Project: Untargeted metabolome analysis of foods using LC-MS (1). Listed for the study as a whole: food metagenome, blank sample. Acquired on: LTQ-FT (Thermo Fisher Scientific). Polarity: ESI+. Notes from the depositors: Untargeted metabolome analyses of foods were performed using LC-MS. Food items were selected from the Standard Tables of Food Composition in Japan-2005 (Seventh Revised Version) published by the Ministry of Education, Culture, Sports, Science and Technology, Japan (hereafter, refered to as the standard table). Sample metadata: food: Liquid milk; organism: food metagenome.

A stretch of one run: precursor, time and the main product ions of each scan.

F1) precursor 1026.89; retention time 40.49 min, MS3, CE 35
Peak m/z = 610.3673, 665.8301, 671.4393, 673.7339, 692.2037, 710.4835, 735.8201, 746.2251, 760.6885, 761.7983, 779.1658, 826.7958, 836.8691, 844.4844, 849.9819, 919.1598, 936.6022, 981.8044, 987.4636, 1005.1235, 1014.7516, 1015.4646
rel_int = 23, 46, 16, 17, 27, 55, 24, 45, 57, 35, 64, 70, 37, 24, 45, 22, 35, 100, 48, 39, 18, 68

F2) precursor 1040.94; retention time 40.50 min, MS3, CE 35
Peak m/z = 578.4637, 676.9869, 682.3642, 685.5812, 692.8021, 737.0583, 746.3551, 752.0999, 764.8986, 807.5380, 830.2358, 850.1570, 865.5604, 919.2101, 920.1232, 931.7845, 962.6323, 981.4141, 1028.7953
rel_int = 24, 16, 14, 18, 38, 35, 9, 13, 15, 100, 11, 12, 16, 43, 36, 11, 39, 54, 17

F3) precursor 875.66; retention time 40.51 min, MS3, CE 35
Peak m/z = 682.4734, 713.1819, 810.4349, 831.5828, 839.1053, 858.9937, 861.6362, 862.7123, 864.1446
rel_int = 2, 2, 4, 2, 2, 14, 100, 7, 3

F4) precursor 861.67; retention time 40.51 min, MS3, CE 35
Peak m/z = 591.1590, 630.2486, 650.5095, 687.1417, 710.5058, 711.7888, 741.7271, 746.4952, 754.5279, 755.2134, 785.6188, 802.7023, 810.2823, 811.2536, 827.0228, 829.3175, 831.9276, 840.6564, 841.6880, 845.4737, 848.7886, 849.6742
rel_int = 56, 24, 29, 100, 26, 21, 34, 22, 19, 27, 45, 27, 69, 19, 74, 65, 38, 58, 18, 27, 52, 21

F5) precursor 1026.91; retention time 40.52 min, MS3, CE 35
Peak m/z = 448.2571, 502.5438, 687.0632, 701.2986, 742.2186, 746.5798, 769.9281, 779.0266, 789.7059, 834.9427, 860.4263, 861.0839, 952.0828, 954.1899, 981.5364, 986.2734, 990.0710, 991.1207, 993.5148, 1002.2507, 1005.6484, 1009.3138
rel_int = 21, 28, 18, 30, 14, 45, 16, 100, 57, 22, 36, 18, 63, 18, 44, 34, 26, 42, 23, 28, 20, 22

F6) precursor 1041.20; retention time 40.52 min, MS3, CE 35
Peak m/z = 549.9197, 616.9571, 625.4619, 692.3940, 723.4128, 760.2854, 766.2548, 789.6935, 795.6082, 807.4579, 844.4725, 850.4415, 876.9987, 889.1011, 919.3977, 939.5508, 949.2822, 969.5105, 976.7924, 993.6000, 1007.6151, 1029.0920
rel_int = 39, 56, 29, 31, 30, 58, 34, 50, 47, 71, 30, 53, 35, 100, 47, 87, 49, 41, 96, 80, 37, 35

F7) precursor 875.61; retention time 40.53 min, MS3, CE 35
Peak m/z = 809.9204, 810.6745, 858.9436, 861.6155, 862.4797
rel_int = 3, 3, 6, 100, 8

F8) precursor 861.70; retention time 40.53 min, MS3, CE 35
Peak m/z = 375.6252, 559.2236, 596.3322, 602.1178, 631.7031, 642.9736, 649.8265, 653.9456, 656.0368, 663.7669, 693.2076, 696.4068, 697.7278, 741.3094, 769.8312, 773.5370, 792.4031, 810.3631, 813.2271, 829.2100, 841.0956, 848.4626
rel_int = 13, 11, 10, 38, 18, 10, 21, 12, 27, 11, 20, 24, 25, 15, 9, 15, 15, 100, 12, 42, 10, 39

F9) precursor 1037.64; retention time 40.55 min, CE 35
Peak m/z = 809.9802, 810.6810, 930.3115, 974.5028, 989.2334, 1002.2041, 1003.1021, 1005.1072, 1008.2081, 1017.9027, 1018.5652, 1019.2303, 1020.7510, 1021.3984, 1022.1782, 1023.2354, 1024.2871
rel_int = 4, 3, 2, 3, 2, 4, 2, 25, 7, 3, 7, 3, 15, 100, 6, 4, 2

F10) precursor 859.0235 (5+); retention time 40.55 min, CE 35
Peak m/z = 746.5087, 833.0882, 945.7702, 954.8481, 1022.1100, 1026.8602, 1028.0728, 1037.8043, 1041.0018, 1109.7338, 1192.8297, 1931.5480, 1940.4767, 1946.5018, 1947.5162, 1950.8871, 1968.5780, 1984.4777, 1986.8826, 1994.8650, 1996.3800, 1999.2086
rel_int = 11, 10, 13, 22, 12, 100, 18, 17, 64, 10, 13, 23, 12, 15, 36, 17, 39, 16, 12, 12, 87, 31

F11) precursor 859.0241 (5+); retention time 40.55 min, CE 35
Peak m/z = 630.9678, 692.2336, 746.5674, 795.7175, 929.8350, 945.7930, 1019.5156, 1022.5923, 1026.8380, 1028.0693, 1037.8123, 1041.0909, 1907.2117, 1922.6038, 1957.1477, 1966.1896, 1967.1244, 1972.5900, 1975.6711, 1978.4843, 1989.0905, 1995.0282
rel_int = 12, 16, 11, 19, 15, 12, 10, 25, 100, 18, 13, 85, 18, 10, 10, 28, 74, 33, 12, 15, 11, 14

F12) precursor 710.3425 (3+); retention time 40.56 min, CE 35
Peak m/z = 626.9760, 639.1736, 645.0464, 667.0626, 671.9693, 675.9067, 676.5716, 677.9200, 680.5394, 725.6412, 779.3737, 782.0233, 837.6107, 902.9337, 903.6660, 958.6850, 1896.1188, 1906.9701, 1955.0247, 1966.4158, 1972.4115, 1990.6825
rel_int = 4, 11, 9, 6, 16, 11, 11, 100, 4, 6, 6, 7, 5, 5, 5, 7, 6, 5, 8, 14, 5, 4

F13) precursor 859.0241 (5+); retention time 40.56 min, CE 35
Peak m/z = 746.4629, 943.9267, 964.1179, 1022.1479, 1026.7646, 1028.2693, 1036.5642, 1037.4976, 1039.5989, 1040.8248, 1865.2802, 1914.4020, 1930.9304, 1946.8466, 1948.1100, 1962.6482, 1969.3524, 1971.5326, 1981.4427, 1987.5614, 1989.7689, 1993.0222
rel_int = 16, 11, 10, 9, 50, 14, 9, 7, 7, 16, 20, 32, 35, 11, 8, 12, 14, 100, 11, 32, 8, 8

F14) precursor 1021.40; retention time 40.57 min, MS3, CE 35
Peak m/z = 576.0703, 797.6670, 810.1522, 810.9110, 963.5341, 966.7568, 969.6064, 974.4232, 983.5159, 1002.0063, 1005.0411, 1006.4150, 1007.4664, 1008.6025
rel_int = 2, 2, 5, 2, 3, 2, 2, 7, 2, 16, 100, 4, 3, 2

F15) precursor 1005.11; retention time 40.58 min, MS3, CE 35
Peak m/z = 584.5533, 623.7697, 670.2692, 689.5645, 700.6331, 746.3925, 754.7410, 799.9216, 810.3911, 811.7383, 882.3583, 917.9247, 934.1388, 934.7966, 940.6195, 944.0417, 961.9852, 962.7271, 972.2393, 974.4011, 975.3445, 988.5403
rel_int = 11, 18, 15, 16, 28, 27, 20, 39, 10, 7, 19, 21, 13, 10, 9, 29, 15, 13, 14, 16, 100, 60

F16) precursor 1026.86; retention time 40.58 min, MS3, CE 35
Peak m/z = 421.5214, 535.3542, 561.4827, 672.8690, 746.5790, 770.4346, 779.2238, 794.5057, 838.0459, 843.6904, 850.0043, 860.4469, 861.1315, 898.3260, 924.4597, 945.4746, 959.5153, 981.9203, 985.4177, 993.2997, 1003.8717, 1010.5486
rel_int = 23, 33, 19, 43, 24, 41, 87, 37, 66, 42, 20, 40, 100, 52, 16, 26, 36, 36, 25, 57, 29, 44

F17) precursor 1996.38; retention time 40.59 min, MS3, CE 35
Peak m/z = 1814.4302, 1838.8516, 1871.3062, 1885.3059, 1895.2190, 1913.9734, 1916.8708, 1941.1326, 1954.0432, 1957.2925, 1961.3569, 1962.0208, 1969.0723, 1971.7046, 1974.2888, 1975.8066, 1977.7749, 1980.5669, 1982.2415, 1985.3997, 1986.2939, 1991.8162
rel_int = 10, 9, 16, 7, 7, 7, 24, 12, 7, 8, 6, 7, 14, 100, 9, 16, 16, 83, 10, 14, 7, 19

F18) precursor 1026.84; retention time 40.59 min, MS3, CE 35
Peak m/z = 494.0216, 508.7388, 746.3518, 761.0468, 769.9585, 779.2250, 796.4886, 837.3295, 840.7903, 850.0714, 852.3561, 860.8041, 867.0579, 881.2227, 882.2257, 885.5471, 908.9093, 947.5204, 990.1489, 994.6892, 1008.7773, 1015.0916
rel_int = 34, 23, 26, 37, 26, 66, 24, 20, 32, 21, 27, 100, 20, 38, 24, 35, 31, 50, 45, 51, 62, 26

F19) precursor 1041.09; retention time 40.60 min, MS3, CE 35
Peak m/z = 440.2824, 582.7858, 585.6708, 673.6141, 694.5972, 704.2448, 737.6772, 775.2249, 781.3823, 795.5229, 798.2637, 799.0182, 807.6558, 808.3398, 825.6857, 891.3070, 940.5137, 947.8643, 971.3801, 1007.9244, 1020.0486, 1023.6904
rel_int = 15, 28, 9, 40, 8, 100, 17, 22, 43, 38, 67, 87, 31, 43, 19, 34, 48, 9, 12, 18, 72, 19

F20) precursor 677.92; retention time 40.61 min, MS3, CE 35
Peak m/z = 339.4579, 468.2894, 512.5661, 566.3788, 567.4756, 595.4927, 599.2684, 601.2018, 606.5568, 607.2127, 612.5751, 618.3054, 627.0380, 627.9937, 628.8069, 638.6712, 639.3214, 644.9412, 645.6701, 650.2818, 665.9349, 666.8210
rel_int = 6, 6, 5, 8, 5, 8, 17, 7, 19, 7, 6, 8, 38, 23, 11, 5, 15, 100, 13, 5, 19, 9

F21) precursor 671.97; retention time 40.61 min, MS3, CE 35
Peak m/z = 341.1886, 369.0580, 377.8912, 450.2256, 468.3165, 490.6282, 512.3211, 513.6076, 567.1017, 593.6929, 600.2673, 609.0463, 618.0432, 618.8632, 622.3681, 633.6658, 638.8256, 639.4327, 640.8202, 658.2715, 659.0130, 664.3919
rel_int = 7, 11, 18, 7, 10, 9, 17, 18, 20, 14, 24, 17, 100, 13, 19, 24, 78, 31, 7, 16, 27, 11

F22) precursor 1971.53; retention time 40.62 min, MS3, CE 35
Peak m/z = 1799.5486, 1886.1460, 1902.5281, 1904.9470, 1909.9265, 1913.2837, 1922.3965, 1923.3259, 1926.1843, 1926.9182, 1934.7097, 1942.1479, 1943.2419, 1946.0178, 1947.2065, 1949.1428, 1953.7629, 1958.9124, 1959.9329, 1963.2693, 1966.9172, 1967.8601
rel_int = 29, 33, 21, 21, 56, 39, 25, 48, 25, 26, 86, 38, 17, 100, 25, 31, 39, 84, 58, 42, 19, 52

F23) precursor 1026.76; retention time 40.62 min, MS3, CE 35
Peak m/z = 274.9229, 508.2875, 511.4475, 528.3231, 625.2339, 656.4618, 851.8516, 863.0354, 872.3037, 894.7380, 945.6830, 992.9702, 1002.6731, 1003.7845, 1010.3254
rel_int = 71, 52, 33, 9, 16, 87, 52, 8, 97, 69, 76, 35, 100, 69, 58

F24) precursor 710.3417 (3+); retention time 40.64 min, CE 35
Peak m/z = 626.8759, 627.5188, 632.0115, 639.3084, 645.0065, 660.8795, 667.1823, 671.8566, 672.5577, 676.1212, 677.9319, 680.5350, 725.5483, 782.0439, 837.6181, 903.2224, 947.3093, 958.4448, 959.1974, 1962.6659, 1967.1522, 1977.4000
rel_int = 4, 4, 4, 7, 8, 4, 5, 16, 4, 17, 100, 3, 3, 7, 6, 6, 4, 3, 4, 5, 3, 3

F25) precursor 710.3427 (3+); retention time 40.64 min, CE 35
Peak m/z = 606.6193, 626.9373, 628.0171, 639.2657, 644.9516, 660.9692, 666.9515, 671.3493, 672.0511, 676.1460, 677.8765, 680.3610, 725.6404, 779.5378, 782.2773, 797.6740, 837.5726, 903.1928, 947.2689, 958.6025, 1987.8339, 1998.2760
rel_int = 3, 5, 7, 10, 10, 4, 4, 4, 21, 22, 100, 4, 4, 4, 5, 3, 10, 7, 4, 6, 4, 3

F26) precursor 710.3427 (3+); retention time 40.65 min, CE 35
Peak m/z = 627.9525, 632.0743, 639.2367, 644.8561, 661.0277, 667.2241, 671.8585, 672.5629, 676.1389, 677.6734, 678.3505, 837.6675, 903.2578, 958.7620, 1891.2791, 1897.6707, 1927.6659, 1961.7357, 1971.6461, 1985.9226, 1992.8698, 1996.0629
rel_int = 9, 6, 10, 8, 10, 6, 23, 12, 30, 100, 83, 11, 11, 9, 11, 13, 17, 12, 9, 7, 15, 7

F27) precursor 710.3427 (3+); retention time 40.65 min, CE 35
Peak m/z = 626.9294, 627.7300, 632.9075, 639.3364, 645.0026, 661.0662, 667.0621, 671.5406, 672.2544, 676.1201, 677.3317, 678.1490, 680.4483, 725.5941, 779.4590, 781.8265, 782.5217, 837.7310, 903.2344, 947.5508, 958.6743, 1930.4415
rel_int = 4, 3, 3, 10, 7, 7, 5, 4, 23, 15, 16, 100, 3, 4, 4, 5, 3, 7, 8, 4, 8, 3

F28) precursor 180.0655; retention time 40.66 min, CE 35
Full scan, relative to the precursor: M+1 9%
Peak m/z = 104.8946, 133.9082, 151.8290, 161.9381
rel_int = 100, 5, 10, 57

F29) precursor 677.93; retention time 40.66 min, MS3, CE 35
Peak m/z = 226.0963, 521.3582, 595.4896, 598.9450, 601.4695, 606.6230, 607.2728, 618.1247, 618.8120, 627.0185, 627.9451, 628.5966, 634.1868, 639.0606, 643.2687, 644.7834, 645.3970, 652.6830, 665.4100, 666.2619, 667.3680, 668.2106
rel_int = 8, 8, 9, 14, 9, 31, 11, 12, 11, 100, 25, 12, 6, 43, 8, 78, 81, 6, 7, 7, 25, 10

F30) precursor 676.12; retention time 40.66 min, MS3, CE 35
Peak m/z = 481.3030, 508.7769, 517.8028, 521.5833, 549.9414, 552.5241, 557.6578, 558.3748, 579.3755, 583.7181, 586.4582, 588.7126, 592.2756, 592.8868, 601.4159, 609.5019, 617.8176, 618.4353, 627.0778, 628.0177, 667.0562, 668.0920
rel_int = 3, 9, 3, 3, 6, 3, 6, 11, 5, 3, 2, 4, 7, 2, 6, 3, 29, 6, 100, 16, 38, 10
